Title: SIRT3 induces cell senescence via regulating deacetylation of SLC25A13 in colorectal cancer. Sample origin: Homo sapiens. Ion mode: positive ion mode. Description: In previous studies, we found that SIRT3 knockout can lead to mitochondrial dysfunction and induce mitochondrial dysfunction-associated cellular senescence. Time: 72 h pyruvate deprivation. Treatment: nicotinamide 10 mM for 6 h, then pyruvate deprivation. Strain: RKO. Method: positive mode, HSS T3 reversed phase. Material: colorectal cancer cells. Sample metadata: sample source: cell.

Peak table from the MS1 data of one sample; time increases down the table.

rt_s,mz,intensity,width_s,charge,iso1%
79,145.9846,2.1e6,4,-,-
79,340.0460,2.0e6,3,-,-
79,396.0071,1.9e6,3,-,-
79,104.1409,1.8e6,2,-,-
79,237.9608,1.7e6,2,-,-
79,363.9268,1.7e6,3,-,-
79,453.9656,1.5e6,2,-,-
79,106.1112,1.5e6,3,-,-
79,104.1117,1.5e6,6,-,-
79,401.9003,1.3e6,3,-,-
79,326.0124,1.1e6,3,-,-
79,121.0624,9.4e5,3,-,-
79,457.8616,9.0e5,2,-,-
79,274.9890,8.5e5,16,-,-
79,459.8583,5.7e5,3,-,-
80,305.0680,5.0e6,3,-,-
80,400.0490,4.6e6,3,-,-
80,216.0622,4.2e6,3,-,-
80,214.0053,4.0e6,3,-,-
80,341.9452,3.3e6,4,-,-
80,145.0489,3.2e6,2,-,-
80,458.0073,2.0e6,2,-,-
80,104.0726,1.7e6,3,-,-
80,263.0724,1.5e6,4,-,-
80,299.9607,1.4e6,3,-,-
80,262.0051,1.2e6,3,-,-
80,455.9627,1.1e6,3,-,-
80,399.9037,1.1e6,5,-,-
80,421.8848,8.9e5,4,-,-
80,195.0021,8.1e5,8,-,-
80,351.9738,8.1e5,3,-,-
81,311.9816,4.7e6,4,-,-
81,333.9634,3.5e6,4,-,-
81,403.9451,3.1e6,3,-,-
81,126.0216,2.8e6,7,-,-
81,289.9997,2.7e6,4,-,-
81,271.9635,2.0e6,4,-,-
81,207.9974,1.7e6,3,-,-
81,249.9818,1.6e6,3,-,-
81,337.0390,1.4e6,5,-,-
81,186.0155,1.3e6,3,-,-
81,269.0385,1.2e6,6,-,-
81,315.0570,1.1e6,3,-,-
81,359.0205,9.7e5,3,-,-
81,212.0422,9.6e5,4,-,-
81,520.0076,9.3e5,3,-,-
81,273.9605,9.0e5,3,-,-
81,380.9679,8.7e5,3,-,-
81,291.0202,8.4e5,4,-,-
81,425.9270,7.9e5,3,-,-
81,191.0308,7.5e5,5,-,-
81,247.0565,7.5e5,3,-,-
81,108.0114,6.7e5,6,-,-
81,104.1141,6.3e5,4,-,-
81,573.8786,5.9e5,3,-,-
81,382.8639,4.0e6,4,-,-
81,210.1327,3.1e6,3,-,-
81,323.0099,2.9e6,4,-,-
81,87.0805,1.6e6,8,-,-
81,261.0100,1.4e6,4,-,-
81,189.1339,9.7e5,3,-,-
81,398.8376,9.2e5,3,-,-
81,360.8817,7.6e5,3,-,-
81,320.9652,5.3e5,3,-,-
82,166.0526,4.7e6,3,-,-
82,283.0176,3.3e6,7,-,-
82,233.0621,3.3e6,6,-,-
82,320.8640,3.3e6,5,-,-
82,188.0344,2.6e6,3,-,-
82,240.9238,2.6e6,4,-,-
82,324.0439,1.9e6,6,-,-
82,284.8874,1.8e6,5,-,-
82,278.8795,1.8e6,6,-,-
82,404.8455,1.6e6,4,-,-
82,110.0599,1.5e6,8,-,-
82,116.9946,1.2e6,5,-,-
82,502.8222,1.2e6,3,-,-
82,322.8610,1.1e6,5,-,-
82,284.0517,1.1e6,3,-,-
82,155.0097,1.1e6,3,-,-
82,132.1014,1.0e6,7,-,-
82,346.0257,1.0e6,6,-,-
82,176.9916,9.3e5,4,-,-
82,313.0278,9.3e5,8,-,-
82,100.9885,9.1e5,5,-,-
82,196.9603,9.1e5,4,-,-
82,400.8042,8.3e5,4,-,-
82,302.0620,8.1e5,4,-,-
82,336.8378,6.2e5,4,-,-
82,424.9577,6.2e5,4,-,-
82,518.7183,6.1e5,4,-,-
82,458.7625,5.9e5,7,-,-
82,460.7591,5.4e5,3,-,-
82,496.7360,5.4e5,4,-,-
82,440.8219,5.3e5,3,-,-
82,380.8191,5.3e5,3,-,-
82,83.0494,4.9e5,7,-,-
82,244.8952,4.8e5,4,-,-
82,357.0536,4.6e5,4,-,-
82,249.0359,4.6e5,5,-,-
82,93.0700,4.0e5,6,-,-
82,139.1112,3.6e5,4,-,-
83,114.0660,2.8e6,5,-,-
83,258.8641,2.6e6,8,-,-
83,342.8458,2.5e6,4,-,-
83,138.0677,2.3e6,3,-,-
83,304.9994,1.8e6,9,-,-
83,260.8612,1.8e6,8,-,-
83,253.0072,1.7e6,7,-,-
83,94.0653,1.4e6,3,-,-
83,436.7804,7.0e5,4,-,-
83,438.7775,6.7e5,3,-,-
83,344.8429,6.7e5,7,-,-
83,516.7209,5.9e5,3,-,-
83,358.8196,5.9e5,3,-,-
83,362.9577,5.6e5,5,-,-
83,123.0429,5.6e5,17,-,-
83,332.7962,5.2e5,3,-,-
83,276.8350,4.9e5,4,-,-
83,202.9028,4.8e5,4,-,-
83,153.1267,4.6e5,5,-,-
83,146.0523,4.4e5,3,-,-
83,148.0386,4.4e5,7,-,-
83,300.8613,4.1e5,3,-,-
84,190.9708,2.6e6,3,-,-
84,189.0152,2.0e6,3,-,-
84,144.1013,1.9e6,5,-,-
84,364.0362,1.7e6,4,-,-
84,168.9890,1.4e6,3,-,-
84,212.9526,1.3e6,3,-,-
84,304.0332,1.0e6,8,-,-
84,359.9945,1.0e6,3,-,-
84,320.8164,4.6e5,4,-,-
84,91.0392,4.1e5,4,-,-
85,260.0518,4.2e6,6,-,-
85,86.0967,2.0e6,4,-,-
85,143.0333,2.0e6,11,-,-
85,412.0336,1.5e6,3,-,-
85,80.0498,1.2e6,8,-,-
85,133.0491,8.0e5,7,-,-
85,167.0808,4.0e5,5,-,-
86,138.0544,5.9e6,3,-,-
86,222.0962,5.2e6,3,-,-
86,200.0521,4.4e6,4,-,-
86,144.0471,4.4e6,6,-,-
86,186.0753,4.4e6,5,-,-
86,302.0363,3.0e6,5,-,-
86,93.0548,2.5e6,4,-,-
86,274.0906,2.2e6,3,-,-
86,96.0445,2.0e6,7,-,-
86,260.1956,1.9e6,4,-,-
86,222.0339,1.9e6,4,-,-
86,97.0285,1.8e6,9,-,-
86,365.1035,1.7e6,8,-,-
86,140.0813,1.5e6,5,-,-
86,292.1011,1.4e6,3,-,-
86,111.0552,5.8e5,4,-,-
86,170.0319,5.9e6,3,-,-
86,224.1271,5.7e6,4,-,-
86,267.0575,5.5e6,3,-,-
86,369.0052,4.9e6,3,-,-
86,346.0392,4.4e6,3,-,-
86,176.0399,4.2e6,3,-,-
86,132.0829,4.2e6,3,-,-
86,132.0696,4.0e6,3,-,-
86,104.0706,3.7e6,4,-,-
86,132.0267,3.6e6,3,-,-
86,184.0571,3.3e6,3,-,-
86,128.0702,2.9e6,4,-,-
86,257.0731,2.8e6,3,-,-
86,370.0501,2.8e6,3,-,-
86,160.0339,2.6e6,3,-,-
86,132.0651,2.3e6,8,-,-
86,150.0769,2.2e6,3,-,-
86,217.0673,1.8e6,4,-,-
86,98.0601,1.7e6,5,-,-
86,269.0730,1.5e6,3,-,-
86,245.0756,1.3e6,4,-,-
86,206.0391,1.2e6,3,-,-
86,192.0857,1.0e6,3,-,-
86,160.0598,1.0e6,4,-,-
86,733.9866,8.9e5,3,-,-
86,120.0554,8.8e5,13,-,-
86,168.0649,8.6e5,7,-,-
86,142.0493,5.5e5,5,-,-
87,282.1183,2.9e6,3,-,-
87,731.9894,2.1e6,3,-,-
87,127.0152,1.8e6,3,-,-
87,189.1226,1.7e6,3,-,-
87,178.0855,1.5e6,3,-,-
87,158.1169,1.1e6,3,-,-
87,789.9478,1.1e6,3,-,-
87,140.0371,7.2e5,10,-,-
87,146.0917,4.6e5,3,-,-
88,170.0417,5.9e6,5,-,-
88,157.0101,2.9e6,5,-,-
88,216.9218,2.7e6,6,-,-
88,178.9919,2.6e6,4,-,-
88,146.1646,1.8e6,11,-,-
88,200.9739,1.6e6,3,-,-
88,258.9322,1.2e6,3,-,-
88,90.9768,8.6e5,8,-,-
88,218.9188,7.8e5,8,-,-
88,102.1278,6.9e5,3,-,-
89,223.0332,2.2e6,4,-,-
89,270.7964,1.7e6,9,-,-
89,148.9347,1.2e6,12,-,-
89,201.0514,1.1e6,3,-,-
89,245.0151,9.5e5,3,-,-
89,222.8669,8.9e5,9,-,-
89,472.6922,7.2e5,9,-,-
89,334.7934,5.0e5,13,-,-
89,158.9635,4.9e5,5,-,-
89,474.6895,4.8e5,9,-,-
89,266.8483,4.6e5,10,-,-
89,224.8640,4.5e5,11,-,-
90,258.8167,4.9e6,9,-,-
90,314.7779,4.5e6,9,-,-
90,222.8877,4.4e6,16,-,-
90,372.7363,3.5e6,12,-,-
90,430.6947,3.1e6,9,-,-
90,432.6917,2.8e6,9,-,-
90,208.8901,2.7e6,11,-,-
90,312.7808,2.6e6,9,-,-
90,272.7934,2.3e6,9,-,-
90,490.6501,1.6e6,9,-,-
90,488.6530,1.6e6,7,-,-
90,434.6887,1.5e6,9,-,-
90,376.7304,1.4e6,8,-,-
90,548.6081,1.4e6,8,-,-
90,428.6976,1.3e6,9,-,-
90,606.5665,1.2e6,6,-,-
90,514.6767,1.2e6,11,-,-
90,458.7151,1.2e6,10,-,-
90,492.6472,1.2e6,8,-,-
90,388.7102,1.2e6,8,-,-
90,608.5634,1.0e6,7,-,-
90,448.6657,9.9e5,8,-,-
90,332.7488,9.3e5,9,-,-
90,546.6110,8.8e5,7,-,-
90,400.7566,8.6e5,9,-,-
90,382.7651,8.4e5,7,-,-
90,572.6346,8.3e5,9,-,-
90,296.8198,8.3e5,12,-,-
90,322.8095,8.1e5,7,-,-
90,780.4411,8.0e5,6,-,-
90,508.6214,7.5e5,7,-,-
90,342.7983,7.3e5,10,-,-
90,356.7751,7.2e5,9,-,-
90,504.6270,7.0e5,8,-,-
90,450.6627,6.8e5,7,-,-
90,512.6796,6.5e5,9,-,-
90,784.4351,6.3e5,5,-,-
90,274.8380,6.3e5,15,-,-
90,264.8513,6.1e5,6,-,-
90,241.1536,5.8e5,4,-,-
90,380.7683,5.3e5,7,-,-
90,610.5607,5.3e5,8,-,-
90,624.5374,5.2e5,5,-,-
90,384.7619,5.0e5,8,-,-
90,800.4088,4.8e5,4,-,-
90,798.4116,4.8e5,6,-,-
90,440.7237,4.7e5,5,-,-
90,392.7043,4.6e5,9,-,-
90,169.0939,4.5e5,10,-,-
90,518.6707,4.3e5,8,-,-
90,444.6716,4.2e5,7,-,-
90,302.8276,4.1e5,8,-,-
90,796.4149,4.1e5,6,-,-
90,544.6140,3.9e5,5,-,-
90,276.7878,3.8e5,6,-,-
90,588.6080,3.6e5,7,-,-
90,334.7462,3.5e5,4,-,-
91,220.0078,2.6e6,4,-,-
91,370.7392,1.7e6,12,-,-
91,398.7596,1.7e6,16,-,-
91,282.0077,1.2e6,4,-,-
91,396.7626,1.2e6,11,-,-
91,324.8066,1.1e6,7,-,-
91,202.1794,9.8e5,8,-,-
91,277.9661,9.6e5,4,-,-
91,574.6317,9.2e5,9,-,-
91,782.4382,9.0e5,8,-,-
91,395.8800,8.9e5,3,-,-
91,222.0048,8.9e5,4,-,-
91,390.7072,8.9e5,9,-,-
91,436.7333,8.5e5,9,-,-
91,156.0416,8.2e5,4,-,-
91,604.5693,7.9e5,8,-,-
91,287.9949,7.9e5,3,-,-
91,328.7548,7.8e5,8,-,-
91,279.9632,7.4e5,4,-,-
91,337.9213,7.1e5,3,-,-
91,506.6243,6.9e5,9,-,-
91,486.6559,6.8e5,7,-,-
91,335.9244,6.8e5,4,-,-
91,119.0836,6.4e5,4,-,-
91,630.5932,6.2e5,8,-,-
91,214.8352,6.0e5,10,-,-
91,436.6856,5.2e5,7,-,-
91,632.5901,5.2e5,9,-,-
91,453.8378,5.0e5,3,-,-
91,494.6440,4.8e5,7,-,-
91,210.8870,4.8e5,5,-,-
91,178.0579,4.7e5,12,-,-
91,185.0914,4.4e5,11,-,-
91,566.5792,4.4e5,6,-,-
91,412.7366,4.4e5,9,-,-
91,562.5851,4.3e5,3,-,-
91,530.6505,4.1e5,9,-,-
91,778.4439,4.0e5,8,-,-
91,284.8401,3.8e5,14,-,-
91,378.7273,3.5e5,3,-,-
91,140.9030,4.8e6,13,-,-
91,196.8643,3.7e6,11,-,-
91,198.8613,3.5e6,11,-,-
91,316.7750,2.8e6,9,-,-
91,338.8044,1.9e6,18,-,-
91,456.7181,1.8e6,11,-,-
91,200.8584,1.4e6,10,-,-
91,454.7210,1.2e6,9,-,-
91,274.7906,1.1e6,8,-,-
91,330.7518,1.1e6,9,-,-
91,260.8137,1.0e6,9,-,-
91,434.7362,9.7e5,12,-,-
91,516.6738,9.1e5,10,-,-
91,374.7808,9.0e5,13,-,-
91,446.6685,9.0e5,8,-,-
91,550.6056,8.9e5,9,-,-
91,432.7393,8.5e5,10,-,-
91,318.7720,7.8e5,9,-,-
91,134.0444,6.8e5,23,-,-
91,666.5216,6.3e5,7,-,-
91,414.7338,6.0e5,9,-,-
91,310.9033,5.0e5,10,-,-
91,552.6026,4.9e5,5,-,-
91,265.9297,4.6e5,10,-,-
91,564.5826,4.6e5,8,-,-
91,450.7102,3.6e5,6,-,-
91,338.0491,3.5e5,15,-,-
92,156.0762,4.5e6,10,1,7
92,374.7333,2.7e6,13,-,-
92,208.9813,2.3e6,10,-,-
92,168.0761,2.2e6,12,-,-
92,701.0836,1.7e6,7,1,39
92,230.9631,1.6e6,9,-,-
92,110.0712,1.2e6,10,-,-
92,723.0652,9.7e5,6,-,-
92,212.8382,6.3e5,9,-,-
92,378.7749,5.7e5,12,-,-
92,185.0760,5.7e5,12,-,-
92,622.5402,5.1e5,7,-,-
92,690.5480,4.4e5,9,-,-
92,189.1590,4.2e5,10,-,-
92,843.0233,4.2e5,5,-,-
92,470.6948,4.2e5,6,-,-
92,781.0235,4.1e5,4,-,-
92,244.8695,4.0e5,10,-,-
92,323.8880,4.0e5,9,-,-
92,777.0775,3.8e5,5,-,-
92,148.0963,3.8e5,4,-,-
92,634.5872,3.4e5,7,-,-
92,842.4400,3.4e5,4,-,-
93,657.1201,4.2e6,8,1,22
93,679.1017,3.3e6,7,1,29
93,308.0799,2.3e6,8,2,32
93,219.0256,1.0e6,12,-,-
93,252.9449,9.4e5,8,-,-
93,296.0646,7.9e5,10,-,-
93,433.0065,7.9e5,8,-,-
93,799.0602,7.1e5,7,-,-
93,354.7781,6.4e5,10,-,-
93,821.0416,4.8e5,7,-,-
93,203.2222,4.3e5,32,-,-
93,214.0054,3.6e5,11,-,-
94,318.8195,1.5e6,13,-,-
94,316.8225,1.5e6,21,-,-
94,376.7778,1.1e6,13,-,-
94,155.0421,9.6e5,16,-,-
94,182.0416,5.7e5,4,-,-
94,320.8165,5.3e5,10,-,-
94,276.8352,4.7e5,12,-,-
94,422.0156,4.4e5,5,-,-
94,460.7596,4.4e5,13,-,-
94,337.9036,4.1e5,11,-,-
94,131.0100,3.7e5,13,-,-
94,392.7518,3.7e5,11,-,-
94,327.9298,3.6e5,12,-,-
95,142.0470,4.1e6,18,-,-
95,400.8041,7.9e5,11,-,-
95,133.0604,6.5e5,19,-,-
95,436.7807,5.9e5,16,-,-
95,496.7359,5.4e5,13,-,-
95,156.0261,4.9e5,19,-,-
95,402.8014,4.8e5,16,-,-
95,119.0852,4.4e5,11,-,-
95,576.6762,4.3e5,11,-,-
95,336.8379,3.6e5,16,-,-
95,598.6579,3.4e5,4,-,-
96,164.0076,2.1e6,19,-,-
